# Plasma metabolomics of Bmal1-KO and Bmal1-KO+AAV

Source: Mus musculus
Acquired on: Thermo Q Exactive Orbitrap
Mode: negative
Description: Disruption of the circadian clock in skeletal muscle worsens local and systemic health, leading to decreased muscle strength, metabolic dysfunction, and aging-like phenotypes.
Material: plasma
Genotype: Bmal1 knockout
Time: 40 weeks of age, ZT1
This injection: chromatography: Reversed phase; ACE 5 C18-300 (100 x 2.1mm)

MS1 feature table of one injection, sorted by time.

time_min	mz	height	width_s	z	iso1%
11.06	369.155	3.1e5	3	1	19
11.06	326.127	1.4e5	3	1	19
11.06	410.203	1.0e5	3	-	-
11.06	461.287	3.9e5	2	1	25
11.06	288.098	3.4e5	3	1	12
11.06	551.255	1.5e5	2	1	24
11.06	84.081	1.4e5	3	-	-
11.06	266.997	1.0e5	4	-	-
11.07	359.189	3.4e5	3	1	25
11.07	157.064	2.1e5	3	-	-
11.07	360.097	2.0e5	3	1	16
11.07	314.101	1.1e5	3	-	-
11.07	366.114	7.3e5	4	1	15
11.07	315.117	3.6e5	3	1	13
11.07	342.153	1.9e5	3	-	-
11.07	434.101	1.6e5	4	-	-
11.07	407.279	2.0e5	2	1	31
11.07	183.102	1.1e5	4	-	-
11.08	224.129	1.8e5	3	1	12
11.09	185.118	1.8e5	4	1	11
11.09	255.121	2.4e5	3	1	14
11.09	193.050	1.2e5	3	1	9
11.10	297.047	1.7e5	3	1	24
11.10	163.040	1.3e5	5	1	9
11.11	298.165	1.7e5	2	1	17
11.13	301.121	1.7e5	8	1	17
11.14	285.207	3.0e5	3	1	17
11.14	207.102	1.4e5	3	1	15
11.14	556.325	2.9e5	3	1	29
11.14	203.129	2.0e5	3	1	11
11.15	412.141	2.4e5	3	1	18
11.15	251.126	2.4e5	3	1	13
11.16	245.118	1.8e5	3	1	15
11.17	239.165	2.7e5	3	1	15
11.18	257.176	3.5e5	3	1	15
11.18	533.311	5.9e5	3	1	34
11.18	272.169	1.1e5	3	1	25
11.19	321.147	1.4e5	8	-	-
11.21	262.145	1.3e5	3	1	16
11.22	238.108	3.1e5	3	1	12
11.23	403.046	1.2e5	3	1	19
11.23	381.171	1.0e5	4	1	22
11.24	173.118	3.8e5	5	1	10
11.24	233.121	1.4e5	3	1	13
11.25	241.144	1.3e5	3	1	15
11.25	215.165	3.6e5	3	1	12
11.27	226.145	5.4e5	6	1	12
11.27	316.947	1.6e5	28	-	-
11.29	393.228	1.7e5	3	1	28
11.29	247.058	5.8e5	3	1	13
11.29	180.079	2.0e5	4	-	-
11.29	264.049	1.3e5	3	1	11
11.29	531.296	1.1e5	3	1	36
11.30	453.285	2.6e5	3	1	31
11.30	181.087	1.2e5	4	1	11
11.30	407.280	3.7e5	3	1	29
11.30	307.130	2.3e5	3	1	16
11.30	272.169	1.8e5	3	1	21
11.30	190.051	1.3e5	3	1	14
11.32	342.138	3.4e5	3	1	20
11.33	401.254	1.0e5	3	1	21
11.34	239.059	7.7e5	3	-	-
11.34	240.059	1.3e5	3	-	-
11.35	288.145	3.0e5	3	1	14
11.35	214.072	2.1e5	3	1	11
11.37	253.105	1.2e5	3	1	13
11.37	270.171	5.2e5	4	1	15
11.37	211.134	1.5e5	4	1	14
11.39	243.102	3.2e5	3	1	17
11.39	248.960	2.9e5	29	1	6
11.39	169.087	1.5e5	4	-	-
11.39	199.134	1.4e5	7	1	12
11.41	239.165	1.1e5	5	-	-
11.42	301.121	1.3e5	13	-	-
11.43	165.092	4.2e5	3	1	11
11.45	294.132	2.8e5	3	1	16
11.45	253.144	1.9e5	5	1	21
11.45	129.976	1.3e5	28	-	-
11.46	213.149	1.1e5	3	1	15
11.47	214.072	2.3e5	3	1	9
11.47	288.145	2.2e5	3	1	17
11.47	171.066	1.7e5	3	1	8
11.48	255.121	5.9e5	3	1	12
11.49	228.160	1.5e5	3	1	13
11.50	251.092	1.2e5	3	1	13
11.50	256.939	4.1e5	3	1	9
11.50	144.962	2.3e5	3	1	8
11.50	192.945	2.0e5	3	1	8
11.51	451.270	3.6e5	3	1	26
11.52	580.325	1.1e5	3	1	28
11.54	255.160	1.7e5	3	1	15
11.55	376.137	1.5e5	1	-	-
11.55	468.086	1.3e5	1	1	17
11.55	237.149	1.2e5	2	-	-
11.55	400.098	5.6e5	2	1	20
11.55	245.118	3.7e5	2	1	16
11.56	394.081	3.0e5	2	1	22
11.56	324.078	1.5e5	3	-	-
11.56	360.111	1.1e5	1	-	-
11.56	348.085	1.9e5	6	-	-
11.56	263.673	1.5e5	1	-	-
11.57	322.082	5.4e5	6	-	-
11.57	189.776	6.2e5	2	-	-
11.57	349.101	3.3e5	2	-	-
11.57	619.223	3.2e5	3	1	30
11.57	264.490	1.6e5	2	-	-
11.57	190.271	3.0e5	2	-	-
11.57	840.355	2.2e5	2	-	-
11.57	613.207	1.4e5	2	-	-
11.57	92.058	1.3e5	2	-	-
11.57	568.219	1.2e5	1	-	-
11.58	300.101	3.8e5	3	-	-
11.58	98.995	2.5e5	3	-	-
11.58	189.041	1.1e5	2	-	-
11.58	190.275	3.6e5	3	-	-
11.58	567.210	3.4e5	3	-	-
11.58	221.082	2.6e5	3	-	-
11.58	832.332	2.2e5	2	-	-
11.58	103.055	1.7e5	1	-	-
11.58	816.357	1.5e5	1	-	-
11.59	190.321	4.9e5	1	-	-
11.59	146.061	1.8e5	1	-	-
11.59	310.130	1.4e5	2	-	-
11.59	189.831	3.2e5	3	-	-
11.59	334.117	1.9e5	4	-	-
11.59	118.066	2.5e5	3	-	-
11.60	877.360	5.5e5	3	-	-
11.60	302.097	1.5e5	3	-	-
11.60	142.066	8.3e5	3	-	-
11.61	186.056	5.7e5	3	1	23
11.61	878.364	3.4e5	2	-	-
11.61	130.066	1.5e5	1	-	-
11.61	606.220	1.5e5	2	-	-
11.61	955.381	1.1e5	1	-	-
11.61	916.371	3.4e5	2	1	49
11.61	361.093	2.3e5	3	-	-
11.61	211.134	3.6e5	3	-	-
11.61	339.110	1.3e5	2	-	-
11.62	372.126	3.5e5	3	-	-
11.62	538.241	1.1e5	3	-	-
11.62	658.236	1.0e5	2	-	-
11.63	213.150	2.2e5	3	-	-
11.63	378.103	9.9e4	2	-	-
11.63	400.099	5.2e5	3	1	16
11.63	250.144	2.6e5	3	1	21
11.64	439.110	1.8e5	3	-	-
11.64	376.137	1.5e5	2	-	-
11.64	473.326	1.4e5	2	-	-
11.64	468.086	1.1e5	2	-	-
11.64	92.006	1.0e5	20	-	-
11.65	387.286	1.8e5	3	1	23
11.65	141.050	1.1e5	54	-	-
11.66	265.142	2.0e5	3	1	15
11.66	255.160	1.4e5	4	1	19
11.66	252.160	1.1e5	4	-	-
11.67	249.113	2.1e5	3	1	17
11.69	228.160	2.1e5	3	1	13
11.69	183.102	1.3e5	6	1	11
11.69	147.030	1.0e5	194	-	-
11.69	289.105	2.7e5	3	1	16
11.69	357.093	1.2e5	3	1	18
11.69	113.989	1.2e5	92	-	-
11.70	221.118	5.2e5	3	1	14
11.70	158.978	4.0e5	89	1	13
11.70	226.145	1.1e5	3	1	14
11.71	247.058	2.3e5	3	1	12
11.72	179.071	7.5e5	4	1	8
11.74	269.138	1.1e5	3	1	13
11.74	201.149	9.2e5	3	1	12
11.74	185.118	1.4e5	5	1	14
11.79	251.092	5.8e5	3	1	17
11.79	207.102	4.6e5	3	1	15
11.79	319.116	1.2e5	4	1	19
11.80	255.160	2.3e5	3	1	16
11.80	229.181	1.3e5	3	1	16
11.80	241.181	1.3e5	3	1	15
11.82	253.144	4.3e5	3	1	16
11.82	309.170	3.0e5	3	1	20
11.82	272.017	2.1e5	4	1	12
11.82	397.069	1.4e5	3	1	28
11.82	265.108	1.1e5	4	1	15
11.82	298.184	5.5e5	3	1	23
11.82	187.040	5.3e5	4	1	13
11.82	177.165	2.2e5	3	1	12
11.82	323.014	1.3e5	5	1	16
11.83	255.027	5.6e5	4	1	13
11.84	540.273	1.1e5	2	1	28
11.84	223.134	1.3e5	3	1	15
11.87	604.325	5.9e5	3	1	31
11.87	240.160	4.0e5	4	1	13
11.87	242.943	1.3e5	83	-	-
11.88	628.325	3.1e5	3	1	38
11.89	267.160	1.0e5	4	-	-
11.90	233.027	2.7e5	3	1	12
11.90	445.296	1.4e5	3	1	28
11.92	252.160	8.9e5	4	1	14
11.92	215.165	1.3e5	4	1	13
11.93	193.087	3.1e5	3	1	13
11.95	253.144	3.5e5	3	1	15
11.95	311.186	2.5e5	3	1	20
11.96	187.134	4.3e5	4	1	13
11.96	376.225	2.4e5	3	1	18
11.98	180.973	3.3e5	89	-	-
11.99	487.342	1.9e5	3	1	36
11.99	287.222	1.4e5	3	1	18
12.00	311.222	2.4e5	3	1	18
12.01	249.076	2.1e5	3	1	17
12.05	239.165	2.8e5	3	1	15
12.06	305.082	1.1e5	3	1	23
12.07	233.079	1.3e5	3	1	12
12.07	165.092	1.7e5	3	1	11
12.08	316.947	1.8e5	79	-	-
12.08	248.960	3.0e5	88	-	-
12.09	401.293	1.3e5	3	1	22
12.10	411.322	2.5e5	3	1	25
12.11	265.144	1.9e5	4	1	13
12.13	102.956	1.6e5	84	-	-
12.14	279.157	2.2e5	3	1	15
12.15	215.010	1.4e5	6	1	14
12.16	201.149	3.3e5	3	1	12
12.18	243.196	1.5e5	3	1	18
12.18	255.160	1.2e5	3	1	17
12.18	378.239	1.3e5	3	1	23
12.19	281.137	4.1e5	3	1	15
12.20	251.129	2.0e5	6	1	15
12.25	241.181	1.4e5	5	1	12
12.25	177.092	2.0e5	3	1	16
12.25	199.134	1.4e5	3	1	15
12.26	361.163	2.9e5	3	1	19
12.26	236.141	2.3e5	3	-	-
12.26	395.243	1.0e5	3	1	24
12.26	236.105	1.0e5	3	1	15
12.29	385.223	2.0e5	3	1	23
12.31	239.165	5.9e5	3	1	14
12.32	309.170	5.0e5	3	1	19
12.32	237.149	4.8e5	3	1	15
12.32	279.123	4.7e5	3	1	17
12.32	347.111	1.2e5	3	1	18
12.33	243.196	3.4e5	3	1	15
12.33	300.200	2.2e5	3	1	23
12.34	207.139	3.3e5	5	1	15
12.35	265.144	4.3e5	5	1	18
12.35	333.132	2.3e5	5	1	18
12.36	241.181	2.3e5	3	1	13
12.37	500.278	2.0e5	5	1	30
12.39	381.226	1.0e5	3	1	21
12.41	147.118	1.2e5	3	1	11
12.42	215.165	3.9e5	3	1	14
12.43	499.284	1.5e5	3	-	-
12.46	239.165	1.6e5	3	1	15
12.46	536.299	1.4e5	3	1	31
12.49	265.108	1.0e5	4	1	15
12.49	267.196	1.1e5	3	1	21
12.50	687.276	2.1e5	3	1	35
12.51	309.170	1.0e5	5	1	16
12.53	437.290	1.7e5	3	1	30
12.53	391.285	4.0e5	3	1	27
12.53	512.299	3.2e5	3	1	27
12.54	643.288	1.8e5	3	1	35
12.55	474.262	3.1e5	3	1	24
12.57	313.238	3.0e5	3	1	20
12.60	498.262	1.7e5	3	1	29
12.61	271.191	7.9e5	3	1	17
12.61	129.976	1.6e5	61	-	-
12.62	663.276	1.1e5	3	1	35
12.63	239.165	1.1e5	4	1	17
12.64	309.170	1.3e5	3	1	17
12.65	687.276	2.6e5	3	1	35
12.65	215.165	1.8e5	4	1	14
12.66	283.191	1.7e5	4	1	19
12.67	643.288	2.5e5	3	1	33
12.67	437.240	2.1e5	4	1	26
12.67	488.237	1.7e5	6	1	30
12.67	450.262	1.0e5	3	1	25
12.68	785.473	1.5e5	3	1	40
12.68	415.318	1.0e5	3	1	25
12.68	241.181	1.2e5	4	1	13
12.68	227.165	1.1e5	5	1	14
12.69	586.314	3.7e5	3	1	34
12.70	474.262	6.9e5	3	1	27
12.70	464.276	1.2e5	5	-	-
12.70	500.278	2.0e5	4	1	28
12.71	580.286	2.0e5	3	1	32
12.72	191.108	7.9e5	4	1	14
12.72	269.212	2.4e5	3	1	17
12.73	498.262	2.4e5	3	1	27
12.73	361.238	1.1e5	3	1	26
12.75	380.257	1.6e5	3	1	21
12.75	239.129	9.3e5	3	1	15
12.75	307.116	1.7e5	3	1	16
12.79	630.301	2.3e5	4	1	34
12.79	621.304	1.5e5	4	1	32
12.80	283.152	1.9e5	3	1	14
12.81	311.186	2.5e5	3	1	19
12.82	654.302	1.2e5	3	1	31
12.84	450.262	3.4e5	3	1	23
12.84	269.212	1.4e5	4	1	19
12.85	556.325	6.1e5	3	1	28
12.87	307.152	5.0e5	3	1	18
12.88	522.262	1.0e5	3	1	29
12.89	361.163	4.1e5	3	1	20
12.89	544.268	1.6e5	3	1	29
12.90	568.267	1.1e5	3	1	28
12.91	315.254	3.1e5	3	1	18
12.91	213.149	1.4e5	3	1	14
12.91	536.299	1.2e5	3	1	24
12.93	313.078	3.3e5	3	1	28
12.93	501.300	2.7e5	3	1	30
12.95	571.288	2.3e5	3	1	28
12.95	621.304	1.6e5	5	1	27
12.95	606.302	6.3e5	4	1	28
12.95	528.286	1.4e5	4	1	28
12.95	674.289	1.1e5	4	1	32
12.96	610.314	2.4e5	3	1	31
12.96	193.035	1.1e5	196	-	-
12.97	457.332	3.3e5	3	1	30
12.97	333.135	1.6e5	4	1	14
12.97	503.338	1.5e5	3	1	31
12.99	163.113	2.0e5	3	1	12
13.01	544.265	4.1e5	3	1	27
13.02	249.149	2.3e5	3	1	14
13.03	568.265	5.5e5	3	1	28
13.03	526.316	1.2e5	3	1	35
13.04	592.265	7.5e5	3	1	31
13.04	660.252	1.1e5	3	1	34
13.04	297.153	5.8e5	10	-	-
13.05	229.181	7.3e5	3	1	14
13.05	213.149	1.6e5	4	1	14
13.06	298.156	1.1e5	10	-	-
13.07	263.165	4.1e5	3	1	16
13.08	285.207	7.4e5	3	1	18
13.08	828.574	1.1e5	43	-	-
13.08	315.254	6.0e5	3	1	19
13.08	831.594	1.9e5	53	-	-
13.08	826.560	1.2e5	49	-	-
13.10	163.113	1.2e5	2	1	16
13.10	131.071	1.0e5	2	-	-
13.11	157.012	6.0e5	26	-	-
13.11	700.305	1.5e5	3	1	33
13.13	554.301	4.1e5	4	1	26
13.13	578.301	1.4e5	4	1	36
13.13	504.306	3.9e5	3	1	31
13.14	528.305	1.5e5	2	1	30
13.14	656.317	4.3e5	5	1	36
13.14	597.304	2.2e5	3	1	33
13.14	680.317	2.7e5	4	1	31
13.15	243.196	1.3e5	4	1	17
13.15	995.609	1.8e5	3	1	58
13.16	544.265	4.6e5	4	1	28
13.16	592.265	4.4e5	3	1	31
13.16	977.563	1.2e5	2	1	57
13.17	568.265	4.6e5	3	1	35
13.18	265.180	1.1e5	3	-	-
13.18	295.227	2.3e5	3	1	22
13.20	830.591	3.7e5	57	-	-
13.20	229.181	2.5e5	4	1	15
13.21	802.560	3.2e5	53	1	49
13.21	594.303	1.1e5	2	1	27
13.21	129.976	1.1e5	3	-	-
13.21	507.273	2.8e5	7	-	-
13.21	248.960	2.1e5	3	1	5
13.21	271.228	3.4e5	3	1	17
13.21	180.973	2.5e5	3	-	-
13.23	241.181	5.8e5	3	1	15
13.23	680.317	7.8e5	2	1	34
13.23	157.012	5.9e5	5	1	5
13.23	602.302	2.0e5	2	1	33
13.24	363.181	3.1e5	4	1	23
13.24	552.303	2.7e5	2	1	29
13.25	656.317	5.7e5	3	1	36
13.25	578.301	2.1e5	3	1	29
13.25	528.304	4.1e5	4	1	29
13.25	526.289	2.4e5	2	1	43
13.26	293.176	2.6e5	4	1	21
13.27	568.341	1.1e5	5	-	-
13.27	431.244	2.6e5	5	-	-
13.28	608.355	1.1e5	6	-	-
13.29	505.308	3.2e5	5	-	-
13.30	554.302	5.1e5	6	1	29
13.30	429.300	1.6e5	3	1	38
13.31	224.093	2.0e5	3	1	14
13.31	321.174	1.5e5	7	-	-
13.31	475.306	2.0e5	3	1	39
13.31	266.103	1.7e5	3	-	-
13.32	556.300	1.9e5	6	-	-
13.32	295.227	1.8e5	4	1	21
13.32	386.236	2.2e5	5	1	25
13.32	309.174	4.1e5	4	1	18
13.32	377.196	1.3e5	7	-	-
13.34	700.305	1.4e5	6	1	36
13.35	502.294	2.3e5	3	1	33
13.36	277.180	3.5e5	3	1	21
13.36	277.144	2.9e5	6	1	19
13.37	614.345	4.7e5	3	1	34
13.37	526.292	2.4e5	3	1	36
13.38	452.278	8.6e5	3	1	23
13.40	271.228	2.9e5	4	1	17
13.41	257.175	1.7e5	3	1	16
13.42	174.956	7.0e5	22	-	-
13.42	229.181	1.4e5	4	1	14
